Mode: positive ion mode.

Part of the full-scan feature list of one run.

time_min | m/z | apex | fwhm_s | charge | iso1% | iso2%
3.90 | 206.083 | 1.3e5 | 34 | - | - | -
3.90 | 180.025 | 1.1e5 | 12 | - | - | -
3.90 | 949.163 | 6.5e4 | 21 | - | - | -
3.93 | 460.074 | 1.3e5 | 56 | - | - | -
3.93 | 284.294 | 6.9e4 | 13 | - | - | -
3.95 | 136.062 | 3.2e5 | 27 | - | - | -
3.95 | 287.087 | 2.2e5 | 34 | - | - | -
3.95 | 143.087 | 1.7e5 | 18 | - | - | -
3.95 | 214.118 | 1.3e5 | 25 | - | - | -
3.95 | 88.039 | 9.3e4 | 43 | - | - | -
3.95 | 393.130 | 8.8e4 | 28 | - | - | -
3.95 | 631.186 | 8.5e4 | 24 | - | - | -
3.95 | 544.168 | 8.4e4 | 19 | - | - | -
3.95 | 112.039 | 8.0e4 | 19 | - | - | -
3.95 | 169.097 | 7.8e4 | 18 | - | - | -
3.95 | 736.575 | 7.2e4 | 13 | - | - | -
3.95 | 495.101 | 6.4e4 | 24 | - | - | -
3.98 | 481.194 | 1.5e5 | 31 | - | - | -
3.98 | 394.114 | 1.1e5 | 33 | - | - | -
3.98 | 371.315 | 8.1e4 | 19 | - | - | -
3.98 | 301.120 | 7.3e4 | 6 | - | - | -
3.98 | 176.055 | 6.5e4 | 22 | - | - | -
3.98 | 510.074 | 6.3e4 | 12 | - | - | -
3.98 | 199.144 | 5.8e4 | 15 | - | - | -
4.00 | 180.093 | 3.3e5 | 39 | - | - | -
4.00 | 496.127 | 1.3e5 | 42 | - | - | -
4.00 | 138.056 | 1.1e5 | 19 | - | - | -
4.00 | 126.055 | 8.6e4 | 51 | - | - | -
4.03 | 144.079 | 2.0e5 | 15 | - | - | -
4.03 | 344.116 | 1.1e5 | 48 | - | - | -
4.03 | 716.184 | 1.1e5 | 33 | - | - | -
4.03 | 156.029 | 5.9e4 | 21 | - | - | -
4.05 | 509.071 | 2.2e5 | 39 | - | - | -
4.05 | 72.044 | 1.8e5 | 9 | - | - | -
4.05 | 180.152 | 1.5e5 | 12 | - | - | -
4.05 | 143.077 | 1.5e5 | 12 | - | - | -
4.05 | 674.174 | 1.2e5 | 27 | - | - | -
4.05 | 462.074 | 9.8e4 | 51 | - | - | -
4.05 | 574.178 | 9.5e4 | 25 | - | - | -
4.05 | 508.117 | 9.3e4 | 39 | - | - | -
4.05 | 508.074 | 8.0e4 | 21 | - | - | -
4.05 | 721.140 | 7.6e4 | 28 | - | - | -
4.05 | 157.135 | 7.5e4 | 12 | - | - | -
4.05 | 157.013 | 7.0e4 | 16 | - | - | -
4.05 | 419.097 | 6.8e4 | 12 | - | - | -
4.08 | 180.097 | 2.5e5 | 33 | - | - | -
4.08 | 386.073 | 1.8e5 | 40 | - | - | -
4.08 | 126.074 | 1.1e5 | 22 | - | - | -
4.08 | 403.044 | 1.1e5 | 27 | - | - | -
4.08 | 491.150 | 9.0e4 | 42 | - | - | -
4.08 | 222.061 | 8.6e4 | 36 | - | - | -
4.08 | 838.557 | 8.4e4 | 19 | - | - | -
4.08 | 565.165 | 7.2e4 | 21 | - | - | -
4.10 | 200.103 | 9.0e4 | 21 | - | - | -
4.10 | 248.076 | 7.8e4 | 19 | - | - | -
4.10 | 236.076 | 6.8e4 | 13 | - | - | -
4.13 | 587.221 | 5.1e5 | 36 | 1 | 20 | -
4.13 | 505.168 | 4.9e5 | 67 | - | - | -
4.13 | 472.135 | 4.8e5 | 130 | - | - | -
4.13 | 167.045 | 2.5e5 | 27 | - | - | -
4.13 | 618.166 | 1.9e5 | 31 | - | - | -
4.13 | 403.065 | 1.9e5 | 53 | - | - | -
4.13 | 189.039 | 1.8e5 | 50 | - | - | -
4.13 | 233.046 | 1.6e5 | 45 | - | - | -
4.13 | 530.079 | 1.4e5 | 18 | - | - | -
4.13 | 479.131 | 1.1e5 | 15 | - | - | -
4.13 | 477.044 | 1.1e5 | 43 | - | - | -
4.13 | 656.164 | 1.1e5 | 22 | - | - | -
4.13 | 520.188 | 1.0e5 | 30 | - | - | -
4.13 | 396.113 | 9.6e4 | 16 | - | - | -
4.13 | 542.152 | 8.7e4 | 16 | - | - | -
4.13 | 266.087 | 8.4e4 | 18 | - | - | -
4.13 | 147.092 | 6.2e4 | 19 | - | - | -
4.15 | 173.092 | 4.9e5 | 22 | - | - | -
4.15 | 521.083 | 4.8e5 | 34 | - | - | -
4.15 | 203.054 | 4.2e5 | 56 | - | - | -
4.15 | 492.100 | 4.0e5 | 48 | - | - | -
4.15 | 347.077 | 3.2e5 | 59 | - | - | -
4.15 | 137.035 | 2.1e5 | 27 | - | - | -
4.15 | 453.103 | 1.9e5 | 33 | - | - | -
4.15 | 180.066 | 1.6e5 | 33 | - | - | -
4.15 | 143.034 | 1.4e5 | 71 | - | - | -
4.15 | 421.077 | 1.4e5 | 43 | - | - | -
4.15 | 586.225 | 1.2e5 | 24 | - | - | -
4.15 | 262.092 | 1.1e5 | 64 | - | - | -
4.15 | 447.105 | 8.8e4 | 7 | - | - | -
4.15 | 414.141 | 7.0e4 | 22 | - | - | -
4.17 | 569.210 | 1.6e5 | 56 | - | - | -
4.17 | 261.108 | 1.1e5 | 31 | - | - | -
4.17 | 191.066 | 1.1e5 | 19 | - | - | -
4.17 | 313.175 | 7.9e4 | 13 | - | - | -
4.20 | 586.141 | 1.2e5 | 27 | - | - | -
4.20 | 200.075 | 1.2e5 | 19 | - | - | -
4.20 | 705.524 | 9.3e4 | 12 | - | - | -
4.22 | 454.099 | 3.8e5 | 22 | - | - | -
4.22 | 431.060 | 2.8e5 | 22 | - | - | -
4.22 | 423.129 | 2.1e5 | 56 | - | - | -
4.22 | 506.171 | 1.1e5 | 45 | - | - | -
4.25 | 424.089 | 4.0e5 | 52 | - | - | -
4.25 | 311.037 | 1.7e5 | 43 | - | - | -
4.25 | 412.088 | 1.7e5 | 30 | - | - | -
4.25 | 72.044 | 1.6e5 | 27 | - | - | -
4.25 | 700.153 | 1.5e5 | 21 | - | - | -
4.25 | 485.129 | 1.4e5 | 22 | - | - | -
4.25 | 425.129 | 1.4e5 | 24 | - | - | -
4.25 | 388.073 | 1.2e5 | 36 | - | - | -
4.25 | 172.060 | 1.0e5 | 15 | - | - | -
4.25 | 394.098 | 6.5e4 | 15 | - | - | -
4.27 | 344.044 | 3.3e5 | 40 | - | - | -
4.27 | 491.024 | 2.2e5 | 24 | - | - | -
4.27 | 241.075 | 2.2e5 | 28 | - | - | -
4.27 | 515.079 | 1.7e5 | 96 | - | - | -
4.27 | 330.118 | 1.5e5 | 25 | - | - | -
4.27 | 718.164 | 1.3e5 | 16 | - | - | -
4.27 | 723.119 | 8.8e4 | 7 | - | - | -
4.30 | 835.603 | 2.1e5 | 47 | - | - | -
4.30 | 266.067 | 1.1e5 | 30 | - | - | -
4.30 | 473.139 | 9.0e4 | 45 | - | - | -
4.30 | 158.190 | 8.9e4 | 45 | - | - | -
4.32 | 347.108 | 2.4e5 | 30 | - | - | -
4.32 | 856.582 | 1.5e5 | 49 | - | - | -
4.32 | 491.081 | 1.3e5 | 19 | - | - | -
4.32 | 504.172 | 1.1e5 | 53 | - | - | -
4.32 | 280.102 | 1.0e5 | 70 | - | - | -
4.32 | 572.162 | 1.0e5 | 28 | - | - | -
4.32 | 128.034 | 8.7e4 | 12 | - | - | -
4.35 | 529.169 | 2.5e5 | 27 | - | - | -
4.35 | 467.132 | 2.5e5 | 19 | - | - | -
4.35 | 541.216 | 2.4e5 | 27 | - | - | -
4.35 | 756.551 | 2.4e5 | 33 | 1 | 42 | -
4.35 | 704.523 | 2.2e5 | 44 | - | - | -
4.35 | 773.586 | 2.0e5 | 44 | - | - | -
4.35 | 527.153 | 1.6e5 | 21 | - | - | -
4.35 | 798.630 | 1.5e5 | 22 | - | - | -
4.35 | 450.140 | 1.5e5 | 25 | - | - | -
4.35 | 556.131 | 1.4e5 | 34 | - | - | -
4.35 | 84.620 | 1.4e5 | 25 | - | - | -
4.35 | 800.614 | 1.3e5 | 40 | - | - | -
4.35 | 794.567 | 1.3e5 | 73 | - | - | -
4.35 | 436.108 | 1.2e5 | 10 | - | - | -
4.35 | 143.154 | 1.2e5 | 37 | - | - | -
4.35 | 187.041 | 1.1e5 | 37 | - | - | -
4.35 | 90.066 | 1.1e5 | 71 | - | - | -
4.35 | 343.048 | 1.0e5 | 19 | - | - | -
4.35 | 692.557 | 7.8e4 | 22 | - | - | -
4.37 | 241.154 | 4.9e5 | 34 | - | - | -
4.37 | 636.193 | 4.5e5 | 24 | 1 | 27 | -
4.37 | 511.158 | 4.1e5 | 50 | - | - | -
4.37 | 604.168 | 2.4e5 | 24 | - | - | -
4.37 | 145.030 | 1.9e5 | 52 | - | - | -
4.37 | 215.139 | 1.8e5 | 31 | - | - | -
4.37 | 261.000 | 1.7e5 | 39 | - | - | -
4.37 | 512.142 | 1.5e5 | 47 | - | - | -
4.37 | 600.121 | 1.5e5 | 31 | - | - | -
4.37 | 483.163 | 1.4e5 | 25 | - | - | -
4.37 | 375.072 | 1.2e5 | 25 | - | - | -
4.37 | 583.187 | 1.2e5 | 16 | - | - | -
4.37 | 202.107 | 1.0e5 | 37 | - | - | -
4.40 | 245.095 | 3.9e5 | 39 | - | - | -
4.40 | 834.599 | 3.7e5 | 38 | - | - | -
4.40 | 84.508 | 3.1e5 | 74 | - | - | -
4.40 | 530.168 | 2.7e5 | 22 | - | - | -
4.40 | 510.124 | 2.5e5 | 33 | - | - | -
4.40 | 474.053 | 2.4e5 | 30 | - | - | -
4.40 | 837.617 | 2.3e5 | 41 | - | - | -
4.40 | 807.571 | 2.1e5 | 38 | - | - | -
4.40 | 701.557 | 1.9e5 | 36 | - | - | -
4.40 | 87.399 | 1.7e5 | 44 | - | - | -
4.40 | 384.771 | 1.5e5 | 28 | - | - | -
4.40 | 613.196 | 1.5e5 | 18 | - | - | -
4.40 | 129.109 | 1.2e5 | 7 | - | - | -
4.40 | 423.092 | 1.2e5 | 40 | - | - | -
4.40 | 839.632 | 1.1e5 | 33 | - | - | -
4.40 | 635.197 | 1.0e5 | 15 | - | - | -
4.40 | 815.695 | 1.0e5 | 15 | - | - | -
4.40 | 539.198 | 1.0e5 | 25 | - | - | -
4.40 | 81.394 | 9.7e4 | 53 | - | - | -
4.42 | 568.189 | 4.8e5 | 25 | - | - | -
4.42 | 540.195 | 3.8e5 | 21 | - | - | -
4.42 | 627.176 | 3.3e5 | 22 | - | - | -
4.42 | 176.108 | 2.4e5 | 33 | - | - | -
4.42 | 556.189 | 2.0e5 | 22 | - | - | -
4.42 | 781.555 | 1.6e5 | 34 | - | - | -
4.42 | 103.054 | 1.4e5 | 24 | - | - | -
4.42 | 152.108 | 1.4e5 | 13 | - | - | -
4.42 | 586.158 | 1.2e5 | 16 | - | - | -
4.42 | 400.243 | 1.2e5 | 53 | - | - | -
4.42 | 720.551 | 1.0e5 | 18 | - | - | -
4.42 | 775.637 | 8.3e4 | 27 | - | - | -
4.45 | 296.114 | 2.8e5 | 22 | - | - | -
4.45 | 176.105 | 2.7e5 | 12 | - | - | -
4.45 | 644.205 | 1.8e5 | 25 | - | - | -
4.45 | 650.211 | 1.8e5 | 33 | - | - | -
4.45 | 166.079 | 1.6e5 | 25 | - | - | -
4.45 | 129.100 | 1.2e5 | 18 | - | - | -
4.45 | 754.535 | 1.2e5 | 46 | - | - | -
4.45 | 289.122 | 9.8e4 | 22 | - | - | -
4.47 | 618.184 | 5.0e5 | 24 | 1 | 31 | -
4.47 | 399.113 | 4.8e5 | 28 | 1 | 26 | -
4.47 | 584.184 | 4.1e5 | 21 | - | - | -
